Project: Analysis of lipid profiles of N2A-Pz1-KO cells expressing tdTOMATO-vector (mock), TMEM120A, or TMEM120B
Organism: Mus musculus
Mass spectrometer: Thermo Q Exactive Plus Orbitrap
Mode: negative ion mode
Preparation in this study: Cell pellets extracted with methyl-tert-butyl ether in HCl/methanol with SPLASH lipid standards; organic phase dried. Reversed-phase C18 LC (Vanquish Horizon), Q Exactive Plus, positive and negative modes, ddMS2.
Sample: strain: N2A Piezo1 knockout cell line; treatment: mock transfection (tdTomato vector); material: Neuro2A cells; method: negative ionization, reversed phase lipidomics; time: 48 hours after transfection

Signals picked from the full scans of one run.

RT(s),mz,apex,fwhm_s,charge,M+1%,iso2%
889,879.6478,1.2e5,12,-,-,-
889,429.0507,1.0e5,106,-,-,-
889,990.7206,8.8e4,13,1,82,-
889,505.4987,7.0e4,29,-,-,-
889,412.2857,6.7e4,15,-,-,-
889,768.5889,6.3e4,8,-,-,-
889,531.4392,5.7e4,8,-,-,-
889,932.6812,5.5e4,6,-,-,-
889,589.4970,5.3e4,6,-,-,-
889,755.6069,3.1e5,15,-,-,-
889,658.5264,2.7e5,10,-,-,-
889,952.7063,1.7e5,11,-,-,-
889,726.6626,1.4e5,12,-,-,-
889,733.6556,6.6e4,10,-,-,-
889,728.5494,6.5e4,9,-,-,-
889,665.6284,6.2e4,7,-,-,-
889,724.9893,6.1e4,16,-,-,-
889,890.6893,6.0e4,4,-,-,-
889,201.1133,5.6e4,5,-,-,-
889,243.1795,4.8e4,3,-,-,-
890,711.4796,1.0e5,20,2,101,-
890,686.9741,8.3e4,6,-,-,-
890,709.6443,1.9e5,2,-,-,-
890,685.5925,1.2e5,10,-,-,-
890,660.5225,1.1e5,10,-,-,-
890,690.6420,7.3e4,12,-,-,-
890,613.5416,6.8e4,10,-,-,-
890,525.4678,6.1e4,7,-,-,-
891,743.5838,2.6e5,10,1,58,-
891,725.5749,2.4e5,11,1,49,-
891,426.8767,1.3e5,383,-,-,-
891,711.5789,6.5e4,26,-,-,-
891,849.6013,6.0e4,17,-,-,-
891,1121.3164,5.7e4,4,2,106,-
891,1134.3243,5.5e4,9,2,126,-
891,712.6201,4.8e4,3,-,-,-
891,312.2908,1.7e5,10,-,-,-
891,864.7007,1.4e5,14,-,-,-
891,724.6468,8.9e4,8,-,-,-
891,520.5179,7.4e4,11,-,-,-
891,908.6406,7.1e4,17,-,-,-
891,461.0147,5.7e4,73,-,-,-
891,683.6413,5.0e4,4,-,-,-
892,522.5335,1.7e5,13,-,-,-
892,756.6105,1.6e5,16,-,-,-
892,1074.6068,1.5e5,10,1,60,-
892,451.4430,1.1e5,10,-,-,-
892,700.3257,6.0e4,7,-,-,-
892,814.6350,4.8e4,3,-,-,-
893,1072.6355,3.9e5,10,-,-,-
893,699.9820,3.3e5,15,-,-,-
893,1155.6285,2.7e5,10,1,53,-
893,741.6258,2.6e5,12,1,36,-
893,639.6297,1.4e5,12,-,-,-
893,958.6180,1.3e5,10,1,49,-
893,942.7212,7.3e4,17,-,-,-
893,1041.6200,5.3e4,7,-,-,-
893,754.5789,5.3e4,6,-,-,-
893,267.1437,5.2e4,15,-,-,-
893,477.0274,5.2e4,15,-,-,-
893,657.5231,3.8e5,10,-,-,-
893,684.5436,3.1e5,11,1,37,-
893,1117.6519,1.4e5,10,1,59,-
893,1031.5911,1.2e5,8,-,-,-
893,659.5184,1.2e5,10,-,-,-
893,732.6518,1.2e5,10,-,-,-
893,671.5945,8.9e4,5,-,-,-
893,876.6520,8.2e4,11,1,67,-
893,970.7133,7.9e4,12,-,-,-
893,724.4874,6.8e4,15,-,-,-
893,796.7057,6.5e4,4,-,-,-
893,719.5855,5.9e4,15,-,-,-
894,519.5144,2.0e5,12,-,-,-
894,751.5934,1.0e5,9,-,-,-
894,670.5907,1.0e5,10,-,-,-
894,760.3478,9.7e4,8,-,-,-
894,727.6658,6.4e4,13,-,-,-
894,756.6545,5.5e4,3,-,-,-
894,475.4519,2.2e5,10,1,41,-
894,954.7216,2.0e5,17,-,-,-
894,1023.8024,1.5e5,11,-,-,-
894,760.7658,1.1e5,10,-,-,-
894,978.7211,8.5e4,11,-,-,-
894,686.4717,7.7e4,22,-,-,-
895,533.5299,3.4e5,13,1,44,-
895,760.6263,2.2e5,12,1,53,-
895,697.6114,1.8e5,9,1,54,-
895,1073.6389,1.4e5,9,-,-,-
895,615.5131,9.3e4,13,-,-,-
895,995.6145,7.2e4,11,-,-,-
895,1032.5945,6.9e4,8,1,69,-
895,944.6982,5.8e4,13,-,-,-
895,1159.6066,5.1e4,4,-,-,-
895,757.5989,4.9e4,8,-,-,-
895,971.7167,4.7e4,3,-,-,-
895,710.5591,1.4e5,10,1,55,-
895,865.6691,7.7e4,11,-,-,-
895,597.5572,7.3e4,7,-,-,-
895,713.5739,5.5e4,6,-,-,-
896,759.7624,1.8e5,11,-,-,-
896,501.4675,8.5e4,11,-,-,-
896,667.6354,5.2e4,6,-,-,-
896,712.4875,3.7e5,18,-,-,-
896,437.4364,2.1e5,11,1,33,-
896,916.7040,2.0e5,16,1,62,-
896,914.7245,1.7e5,14,-,-,-
896,812.6558,1.4e5,11,1,49,-
896,682.6383,8.1e4,10,-,-,-
896,289.0307,6.3e4,22,-,-,-
896,868.6454,6.0e4,8,-,-,-
897,683.5409,1.7e5,11,-,-,-
897,628.5905,1.6e5,10,-,-,-
897,769.6015,1.2e5,10,1,67,-
897,695.5847,1.2e5,11,-,-,-
897,847.8638,1.0e5,11,-,-,-
897,966.7209,8.9e4,13,1,58,-
897,706.4878,6.5e4,9,-,-,-
897,353.3424,6.4e4,24,-,-,-
897,852.6532,1.5e5,9,1,62,-
897,720.6519,1.5e5,11,1,64,-
897,1024.8058,1.1e5,10,-,-,-
897,986.7079,1.0e5,13,1,60,-
897,537.5521,7.6e4,13,-,-,-
897,666.5755,5.4e4,5,-,-,-
897,752.5961,4.9e4,4,-,-,-
897,924.7085,4.8e4,11,-,-,-
898,463.4519,1.6e5,10,1,38,-
898,1148.8425,1.2e5,8,-,-,-
898,465.3073,1.2e5,155,-,-,-
898,830.6566,1.0e5,12,-,-,-
898,901.7407,7.6e4,14,-,-,-
898,770.6900,7.6e4,10,-,-,-
898,891.6854,7.2e4,16,-,-,-
898,820.8340,6.6e4,10,-,-,-
898,623.1167,5.5e4,6,-,-,-
898,712.9893,3.6e5,13,-,-,-
898,240.9834,3.0e5,240,-,-,-
898,639.5568,3.0e5,10,1,40,-
898,431.0479,8.3e4,107,-,-,-
898,848.8668,7.1e4,7,-,-,-
898,689.5740,5.8e4,11,-,-,-
898,738.6625,5.5e4,9,-,-,-
899,713.6325,2.4e5,10,1,23,-
899,831.8190,1.2e5,11,-,-,-
899,1135.8345,7.4e4,12,2,134,-
899,665.5723,7.3e4,13,-,-,-
899,738.5031,7.3e4,6,-,-,-
899,669.5675,6.7e4,12,-,-,-
899,666.6402,5.0e4,7,-,-,-
899,687.6328,1.3e5,8,-,-,-
899,908.6782,7.7e4,14,-,-,-
899,1150.3518,7.4e4,11,-,-,-
900,725.4953,2.0e5,14,2,102,-
900,880.6604,7.9e4,18,-,-,-
900,696.5880,7.6e4,11,-,-,-
900,1148.3397,6.7e4,11,-,-,-
900,211.1340,6.1e4,53,-,-,-
900,790.5416,5.8e4,14,-,-,-
900,601.5618,1.7e5,10,1,49,-
900,490.8918,1.5e5,340,-,-,-
900,915.7280,9.9e4,12,-,-,-
900,676.6265,8.1e4,12,-,-,-
900,595.5418,7.5e4,20,-,-,-
900,790.6565,6.6e4,11,-,-,-
901,600.5685,2.5e5,10,-,-,-
901,733.5997,2.1e5,11,1,60,-
901,648.6315,1.5e5,7,-,-,-
901,819.8305,1.3e5,8,-,-,-
901,432.8678,9.3e4,296,-,-,-
901,907.7133,6.5e4,12,-,-,-
901,820.6078,6.3e4,5,-,-,-
901,527.4831,6.2e4,10,-,-,-
901,877.6762,4.8e4,5,-,-,-
901,992.7362,2.2e5,14,1,62,-
901,1012.7231,2.2e5,14,1,64,27
901,832.8224,8.1e4,10,-,-,-
901,1135.3319,8.0e4,10,-,-,-
901,1136.8412,7.1e4,11,-,-,-
901,959.7117,6.9e4,12,-,-,-
901,932.6896,6.2e4,13,-,-,-
901,696.6537,6.0e4,7,-,-,-
901,881.6642,5.9e4,8,-,-,-
902,549.5611,3.0e5,20,1,43,-
902,686.6043,2.7e5,10,1,64,-
902,692.6577,2.5e5,10,-,-,-
902,933.6936,2.5e5,17,1,63,-
902,428.8737,2.3e5,406,-,-,-
902,743.6414,2.2e5,10,1,55,-
902,1026.8212,1.1e5,11,-,-,-
902,1149.3462,9.7e4,11,2,123,-
902,650.6091,8.6e4,12,-,-,-
902,685.5805,7.8e4,9,1,59,-
902,740.6780,6.4e4,13,-,-,-
902,987.7115,5.2e4,7,-,-,-
902,624.1076,4.9e4,5,-,-,-
902,876.7091,4.8e4,4,-,-,-
902,772.5883,4.8e4,7,-,-,-
902,907.6786,1.8e5,17,-,-,-
902,460.3301,8.3e4,163,-,-,-
902,270.2520,6.7e4,277,-,-,-
